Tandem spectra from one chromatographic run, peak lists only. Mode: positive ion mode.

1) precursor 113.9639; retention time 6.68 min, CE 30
mz,intensity
98.850,100
62.088,96

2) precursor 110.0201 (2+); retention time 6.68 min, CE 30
mz,intensity
97.426,100
100.078,85
155.819,82
140.449,82
101.353,79
67.324,76
50.080,75
66.825,71
51.521,70
58.532,66

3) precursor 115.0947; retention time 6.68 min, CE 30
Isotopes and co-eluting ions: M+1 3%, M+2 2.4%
mz,intensity
97.424,100
68.736,90
68.740,89
95.571,46
96.404,45
59.674,44
57.057,43
51.916,43
59.399,42
56.425,39

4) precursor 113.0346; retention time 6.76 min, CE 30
mz,intensity
106.814,100
52.155,81
97.424,76
57.509,71

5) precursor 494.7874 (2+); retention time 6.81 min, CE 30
mz,intensity
173.128,100
86.097,69
201.124,32
129.102,30
788.450,27
84.081,21
485.781,15
97.427,11
786.436,9
128.107,9
789.457,9
87.056,7
203.141,7
772.401,7
494.788,7
84.045,7
90.055,7
687.400,6

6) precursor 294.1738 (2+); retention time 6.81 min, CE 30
mz,intensity
72.081,100
101.071,47
86.097,45
118.086,32
84.045,24
183.113,23
339.167,19
68.141,16
211.108,12
201.123,9
357.177,8
55.055,5
69.070,4
97.427,4

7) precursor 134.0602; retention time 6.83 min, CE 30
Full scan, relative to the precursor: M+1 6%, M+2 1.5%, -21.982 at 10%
mz,intensity
68.150,100
97.426,49
120.869,17
134.061,17
71.615,16
64.246,16
58.027,14
62.504,13
57.440,13

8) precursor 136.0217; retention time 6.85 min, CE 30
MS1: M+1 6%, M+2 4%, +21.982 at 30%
mz,intensity
136.021,100
69.991,71
125.010,40
114.961,33

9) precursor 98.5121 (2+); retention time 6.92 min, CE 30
mz,intensity
81.070,100
87.004,39
113.964,33
79.055,27
131.974,23
57.935,23
98.512,18
70.066,17
72.938,16
55.055,15
71.050,14
97.010,13
70.022,12
88.005,10
96.009,9
90.948,9
66.999,7
70.209,7

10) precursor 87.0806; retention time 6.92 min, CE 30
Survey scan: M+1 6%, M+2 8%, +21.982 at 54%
mz,intensity
70.066,100
69.070,30
87.081,11
71.050,10
55.949,6

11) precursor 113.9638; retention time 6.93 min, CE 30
mz,intensity
70.648,100
83.214,97
65.147,93
83.453,91
101.512,88
108.317,77

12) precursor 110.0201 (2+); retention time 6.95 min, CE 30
mz,intensity
52.348,100
65.593,98
97.426,98
196.958,92
85.086,89
203.658,88
77.048,86
58.543,84

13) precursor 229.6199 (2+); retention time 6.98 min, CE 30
mz,intensity
139.090,100
153.088,85
144.082,60
131.075,47
162.093,40
98.051,27
111.059,25
110.051,23
153.590,20
139.592,17
176.090,11
132.082,9
154.077,9
84.081,8
136.093,7
166.069,6
162.594,6
144.584,6

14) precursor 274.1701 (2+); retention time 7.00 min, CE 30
mz,intensity
89.060,100
133.086,50
80.055,25
73.029,24
177.112,13
102.068,9
124.081,8
546.682,7
458.076,7
277.340,6
365.356,6
161.768,6
56.416,6
106.936,6
225.290,6
70.849,6
427.370,6
397.524,5

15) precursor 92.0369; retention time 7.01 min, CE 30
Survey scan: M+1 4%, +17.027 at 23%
mz,intensity
67.823,100
89.002,42
67.819,24
59.931,20
52.815,13
63.372,12

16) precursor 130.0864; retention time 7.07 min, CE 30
mz,intensity
56.862,100
79.699,89

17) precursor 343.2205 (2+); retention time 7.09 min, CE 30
mz,intensity
87.044,100
89.060,53
86.097,24
133.086,22
177.112,14
185.165,12
213.160,11
131.070,10
85.029,9
72.081,9
73.029,8
199.126,8
233.998,8
257.013,7
221.137,5
94.675,4
199.180,4
79.745,4

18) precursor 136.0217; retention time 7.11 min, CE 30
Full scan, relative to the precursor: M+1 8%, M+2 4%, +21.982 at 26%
mz,intensity
68.668,100
97.425,61
136.021,56
65.719,33
111.695,32
90.627,28
61.152,26

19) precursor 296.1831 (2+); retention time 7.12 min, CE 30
mz,intensity
89.060,100
133.086,45
73.029,24
80.055,20
177.112,16
102.068,15
68.826,11
58.042,8
87.044,7
97.426,5
59.050,5
124.082,5
146.094,5
130.086,4
155.100,4

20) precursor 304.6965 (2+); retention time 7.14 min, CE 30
mz,intensity
89.060,100
133.086,65
177.112,28
181.105,23
80.055,15
73.029,14
102.068,11
155.099,11
180.102,10
107.070,8
87.044,7
221.138,6
199.126,6
164.105,5
69.984,5
459.278,4

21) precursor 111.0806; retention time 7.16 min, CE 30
mz,intensity
69.181,100
97.423,37
65.288,35
87.684,35
76.530,32
58.691,28

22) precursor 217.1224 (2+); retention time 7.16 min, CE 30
mz,intensity
85.029,100
86.990,62
312.217,57
58.996,51
162.113,46
105.000,29
81.070,24
60.081,18
109.065,16
109.101,15
313.220,13
270.170,13
256.155,10
69.071,8
55.055,8
144.102,8
95.049,8
87.044,7

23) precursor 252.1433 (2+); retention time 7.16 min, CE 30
mz,intensity
182.628,100
85.029,94
98.984,36
81.070,36
161.604,33
60.081,30
93.070,21
183.130,19
162.112,19
68.033,18
97.425,17
154.596,17
148.596,17
55.055,16
68.029,15
144.102,15
221.154,14
168.612,14

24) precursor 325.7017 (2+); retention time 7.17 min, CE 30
mz,intensity
87.044,100
89.060,71
133.086,49
98.984,28
59.050,20
73.029,17
177.112,12
101.060,11
131.070,9
174.993,8
102.068,8
88.047,6
113.060,6
217.098,5
145.050,4
103.075,4
459.286,4

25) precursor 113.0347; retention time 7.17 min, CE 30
mz,intensity
68.490,100
97.422,28
69.136,22
97.427,21
108.978,20
52.542,20
99.600,18
66.186,17

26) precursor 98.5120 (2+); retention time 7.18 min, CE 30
mz,intensity
81.070,100
87.004,55
79.055,38
113.964,33
68.484,30
72.938,26
57.935,23
131.975,22
88.004,17
98.512,15
56.943,15
70.066,14
55.055,14
90.948,14
97.009,12
115.965,10
96.009,9
71.050,9

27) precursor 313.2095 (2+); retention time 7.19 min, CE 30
mz,intensity
89.060,100
133.086,60
177.112,31
296.183,27
120.081,24
85.029,20
102.067,13
80.055,12
199.125,12
73.029,11
155.099,10
221.139,10
124.081,9
296.684,9
87.044,7
459.279,6
86.032,6
415.253,5

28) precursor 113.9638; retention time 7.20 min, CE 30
mz,intensity
67.936,100
67.932,76
97.428,46
97.422,43
108.100,23
53.755,20

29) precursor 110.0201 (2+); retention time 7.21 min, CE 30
mz,intensity
68.054,100
97.428,30
97.422,27
71.627,20
86.950,17
147.800,17
54.081,16
52.349,16
185.657,16
99.272,16
56.550,15
195.496,15
81.503,14
105.002,14
50.225,14
51.046,14

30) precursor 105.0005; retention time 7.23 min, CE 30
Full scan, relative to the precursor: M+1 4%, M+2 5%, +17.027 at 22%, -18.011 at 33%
mz,intensity
97.426,100
68.845,82
68.842,57
51.503,51

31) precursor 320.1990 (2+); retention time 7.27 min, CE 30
mz,intensity
89.060,100
133.086,63
103.039,43
87.044,31
303.172,23
177.112,18
102.068,15
131.070,14
59.050,13
73.029,12
162.089,10
206.116,10
103.075,9
107.071,8
191.091,7
147.065,7
80.055,7
235.117,7

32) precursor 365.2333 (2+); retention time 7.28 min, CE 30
mz,intensity
87.044,100
89.060,56
133.086,32
347.714,13
73.029,8
68.386,7
131.070,7
221.138,7
102.067,7
97.424,7
177.112,7
228.644,6
207.114,6
68.382,5
88.047,5
243.152,5
296.181,5
80.055,5

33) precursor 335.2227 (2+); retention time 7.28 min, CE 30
mz,intensity
89.060,100
133.086,55
318.197,31
177.113,22
221.138,14
73.029,12
318.698,12
80.055,11
102.068,10
68.356,9
199.125,7
155.098,7
459.280,6
503.307,6
87.044,6
415.255,6
243.151,6
97.424,5

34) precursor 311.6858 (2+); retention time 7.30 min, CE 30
mz,intensity
89.060,100
85.029,68
133.086,59
87.044,44
103.039,43
73.029,23
177.112,20
131.070,14
191.091,9
235.118,9
59.050,9
162.089,8
147.065,7
206.115,7
80.055,7
60.081,6
184.102,6
90.063,6

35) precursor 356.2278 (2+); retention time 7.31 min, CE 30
mz,intensity
87.044,100
89.060,21
339.202,19
73.029,17
133.086,15
101.060,13
283.175,8
177.112,5
311.168,5

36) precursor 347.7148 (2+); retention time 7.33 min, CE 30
mz,intensity
87.044,100
89.060,58
133.086,29
177.112,15
73.029,9
131.070,8
88.047,5
80.055,5
113.060,4

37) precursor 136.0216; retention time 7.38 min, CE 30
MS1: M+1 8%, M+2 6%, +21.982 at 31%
mz,intensity
136.021,100
69.627,72
97.423,71
114.771,60
128.716,51
88.399,51
65.798,47
61.664,47
61.775,47
86.314,44

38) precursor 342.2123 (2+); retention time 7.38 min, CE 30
mz,intensity
89.060,100
87.044,67
133.086,56
103.039,51
67.931,40
59.050,30
97.425,22
109.057,15
316.180,15
73.029,13
325.223,13
177.112,8
103.075,8
131.071,8
80.055,7
70.066,7
325.188,7
77.997,7

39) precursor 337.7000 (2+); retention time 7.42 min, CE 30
mz,intensity
89.060,100
525.288,47
133.086,45
481.261,42
67.938,32
124.076,31
214.108,30
87.044,24
166.090,21
177.112,21
188.104,20
196.097,19
437.235,15
210.115,15
569.314,14
86.060,11
97.427,11
526.293,10

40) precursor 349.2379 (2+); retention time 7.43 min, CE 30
mz,intensity
89.060,100
133.086,53
177.112,20
87.044,15
73.029,14
80.055,9
199.125,8
86.097,8
221.139,7
120.081,6
102.068,6
603.158,5
90.063,4
66.134,4
112.076,4
134.089,4
214.159,4

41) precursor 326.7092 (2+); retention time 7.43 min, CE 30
mz,intensity
89.060,100
133.086,55
177.112,24
73.029,17
80.055,14
102.067,13
221.138,9
155.099,8
199.125,8
87.044,7
124.081,7
98.984,6
318.196,6
58.042,4
459.280,4

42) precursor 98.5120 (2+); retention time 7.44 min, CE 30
mz,intensity
81.070,100
87.004,47
79.055,23
113.963,20
68.429,16
72.938,16
131.974,15
55.055,15
57.935,13
71.050,11
90.948,11
70.066,10
97.009,10
68.433,10
88.004,9
116.972,8
115.964,7
98.512,6

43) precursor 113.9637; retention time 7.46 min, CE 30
mz,intensity
97.423,100
89.360,89

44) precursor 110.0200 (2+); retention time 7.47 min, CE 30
mz,intensity
68.189,100
97.422,34
97.428,23
63.546,19
162.127,18
215.950,18
151.854,17
78.529,17
113.876,16
80.537,14
114.827,14
52.402,13

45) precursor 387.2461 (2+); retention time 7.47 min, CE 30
mz,intensity
87.044,100
89.060,65
133.086,39
369.728,19
177.112,12
131.070,9
73.029,9
228.644,8
221.138,8
68.456,7
370.228,7
243.151,7
102.067,6
80.055,6
124.080,6
59.050,5
88.048,4

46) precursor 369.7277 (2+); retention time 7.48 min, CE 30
mz,intensity
87.044,100
89.060,62
133.086,32
73.029,15
177.112,10
221.138,9
131.070,8
59.050,8
68.573,6
80.055,5
101.060,4

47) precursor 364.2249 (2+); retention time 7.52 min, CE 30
mz,intensity
89.060,100
87.044,79
103.039,71
133.085,53
338.192,44
338.695,26
177.111,17
73.029,14
131.070,13
221.139,13
243.151,13
347.197,10
252.763,9
59.050,9
80.055,9
102.068,8
129.055,8
199.126,8

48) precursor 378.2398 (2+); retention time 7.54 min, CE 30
mz,intensity
87.044,100
89.060,88
86.097,63
120.081,61
133.086,55
68.216,37
233.165,36
103.039,25
177.112,22
261.160,21
73.029,20
362.221,17
97.423,15
72.081,15
369.727,13
185.164,11
131.071,11
199.125,10

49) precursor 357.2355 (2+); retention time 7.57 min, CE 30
mz,intensity
89.060,100
133.086,57
340.209,47
177.112,23
73.029,16
80.055,14
221.138,14
340.711,14
102.067,13
199.125,12
243.152,8
87.044,8
124.081,7
155.099,7
58.042,5
503.306,5

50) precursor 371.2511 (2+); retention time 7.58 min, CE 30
mz,intensity
89.060,100
133.086,46
147.065,27
87.044,22
177.113,18
129.054,16
73.029,11
180.102,10
316.165,10
101.060,10
80.055,9
111.044,8
355.071,8
696.439,7
91.058,7
285.010,6
679.415,6
90.063,6

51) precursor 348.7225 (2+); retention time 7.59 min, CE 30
mz,intensity
89.060,100
133.086,55
177.112,25
73.029,18
80.055,14
102.068,12
221.139,11
199.125,10
340.210,9
155.099,9
87.044,8
124.081,6
58.042,5

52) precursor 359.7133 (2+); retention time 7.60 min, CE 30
mz,intensity
89.060,100
133.086,47
569.314,39
525.288,36
481.262,25
351.201,22
188.103,20
210.116,16
68.371,15
177.112,15
87.044,13
166.090,12
351.702,12
526.293,12
144.077,12
613.339,11
570.318,11
232.129,9

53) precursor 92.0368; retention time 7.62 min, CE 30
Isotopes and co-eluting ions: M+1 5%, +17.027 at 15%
mz,intensity
89.002,100
52.019,60
79.997,33
62.047,27

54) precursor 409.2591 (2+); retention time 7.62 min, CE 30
mz,intensity
87.044,100
89.060,66
133.086,34
391.741,19
177.112,15
73.029,11
392.242,10
131.070,9
80.055,7
102.068,5
250.656,5
221.139,5
88.048,4
219.123,4

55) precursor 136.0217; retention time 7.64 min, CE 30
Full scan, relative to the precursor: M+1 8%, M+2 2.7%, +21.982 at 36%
mz,intensity
67.856,100
67.861,64
136.022,52
97.422,47
81.070,22
76.377,20
105.810,18
66.456,16

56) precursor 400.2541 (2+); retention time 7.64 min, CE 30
mz,intensity
87.044,100
89.060,20
383.227,16
133.086,13
101.060,9
73.029,8
59.050,6
219.123,6
400.259,6
131.070,6
103.039,5
177.112,5
97.427,4

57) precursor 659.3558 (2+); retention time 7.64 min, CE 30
mz,intensity
659.356,100
229.155,94
1089.559,28
226.155,27
228.098,27
157.061,22
129.102,22
985.570,17
333.140,16
175.072,14
493.290,14
1090.556,13
147.076,10
650.350,10
246.109,9
159.077,9
376.223,9
120.081,9

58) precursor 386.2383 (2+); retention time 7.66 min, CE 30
mz,intensity
89.060,100
59.050,83
369.249,61
133.086,51
87.044,50
103.039,39
177.112,22
195.122,20
117.091,17
221.139,14
360.207,13
253.164,13
131.070,12
103.075,12
73.029,12
369.211,10
80.055,9
311.206,8

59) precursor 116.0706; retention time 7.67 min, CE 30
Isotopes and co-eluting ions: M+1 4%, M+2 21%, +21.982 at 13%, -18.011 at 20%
mz,intensity
68.274,100
97.422,73
68.278,61
97.429,53
54.012,28
85.801,28
53.769,27
70.767,26

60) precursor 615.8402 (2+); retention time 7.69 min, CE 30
mz,intensity
229.155,100
615.841,47
131.082,31
493.289,31
159.077,29
1002.526,26
226.155,26
536.805,19
129.102,19
493.791,16
606.836,15
120.081,13
246.109,10
230.159,8
1003.538,8
472.295,8
157.097,8
185.092,7

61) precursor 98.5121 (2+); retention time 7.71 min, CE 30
mz,intensity
81.070,100
87.004,49
79.055,32
113.964,29
131.974,25
68.276,23
55.055,23
68.272,22
72.938,20
70.066,18
57.936,15
98.512,15
96.009,14
88.004,11
57.034,10
174.164,9
71.050,8
57.139,7

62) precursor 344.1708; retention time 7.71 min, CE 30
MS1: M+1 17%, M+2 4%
mz,intensity
86.097,100
87.044,84
89.060,74
82.947,55
85.029,44
154.081,43
173.154,41
124.076,40
132.942,40
70.101,39
103.040,38

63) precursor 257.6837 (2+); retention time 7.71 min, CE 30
mz,intensity
72.081,100
164.094,54
86.097,46
129.139,34
118.086,30
84.081,26
128.070,24
105.602,19
97.428,16
397.281,16
55.055,12
284.198,11
126.092,9
185.147,9
97.421,8
197.128,8
146.117,7
223.181,6

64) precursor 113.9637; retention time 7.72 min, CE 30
mz,intensity
101.491,100
53.144,98
68.271,98
86.624,96
70.966,95
64.001,93

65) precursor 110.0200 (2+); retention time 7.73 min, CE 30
mz,intensity
67.821,100
97.423,39
97.429,20
158.059,13
92.194,12
98.259,11
204.517,11
53.547,11

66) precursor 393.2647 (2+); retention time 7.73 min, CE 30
mz,intensity
89.060,100
133.086,53
87.044,31
177.112,18
103.039,16
740.463,12
73.029,11
723.435,10
150.027,8
221.138,8
149.024,7
69.641,6
102.067,5
90.063,5

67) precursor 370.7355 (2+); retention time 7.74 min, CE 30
mz,intensity
89.060,100
133.086,55
177.112,26
73.029,18
80.055,15
221.138,14
199.125,13
362.222,12
102.067,11
87.044,11
155.099,7
124.081,6
243.151,5
58.042,5

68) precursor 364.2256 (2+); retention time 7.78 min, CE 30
mz,intensity
89.060,100
133.086,52
103.039,49
87.044,30
73.029,20
177.112,19
80.055,17
347.200,17
59.050,16
90.063,13
221.139,11
97.426,11
102.067,11
103.075,10
124.081,9
243.151,8
134.089,7
199.125,6

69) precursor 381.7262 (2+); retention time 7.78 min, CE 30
mz,intensity
89.060,100
133.086,53
373.213,33
569.315,32
613.342,26
525.287,24
232.130,18
177.112,18
182.081,15
68.147,14
210.116,14
481.263,12
188.103,12
87.044,11
373.715,10
254.142,9
97.426,8
164.071,8

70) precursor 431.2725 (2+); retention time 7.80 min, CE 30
mz,intensity
87.044,100
89.060,78
133.086,40
177.112,18
413.753,17
131.070,11
73.029,9
80.055,9
228.644,8
250.656,8
221.139,7
102.068,6
90.063,4
88.048,4
113.060,4
414.258,4
243.151,4

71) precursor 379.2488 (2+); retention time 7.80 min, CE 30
mz,intensity
89.060,100
133.086,59
362.222,53
177.112,25
221.138,17
80.055,17
362.724,17
73.029,15
199.125,12
102.067,12
243.151,10
87.044,9
370.736,7
124.081,7
155.099,6
58.042,5
265.165,5
90.063,4

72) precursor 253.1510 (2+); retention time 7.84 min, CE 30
mz,intensity
85.029,100
162.612,69
98.984,57
183.636,52
155.605,41
95.085,38
60.082,37
81.070,33
109.101,33
122.027,32
384.275,28
67.055,26
69.070,25
148.596,21
76.022,17
272.186,15
258.170,14
83.086,14

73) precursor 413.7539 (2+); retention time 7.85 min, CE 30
mz,intensity
87.044,100
89.060,54
133.086,31
177.112,12
59.050,12
73.029,10
68.198,8
131.070,7
221.139,6
101.060,6
117.091,5
113.060,5
199.125,5
80.055,5
239.149,4

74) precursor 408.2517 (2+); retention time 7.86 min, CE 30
mz,intensity
89.060,100
103.039,65
87.044,63
133.086,55
382.220,25
177.112,17
73.029,14
131.070,12
128.107,12
109.057,11
391.230,10
243.152,10
59.050,10
102.068,9
221.138,9
390.734,8
175.096,8
391.728,7

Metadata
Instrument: Thermo Scientific Q Exactive Plus
Repository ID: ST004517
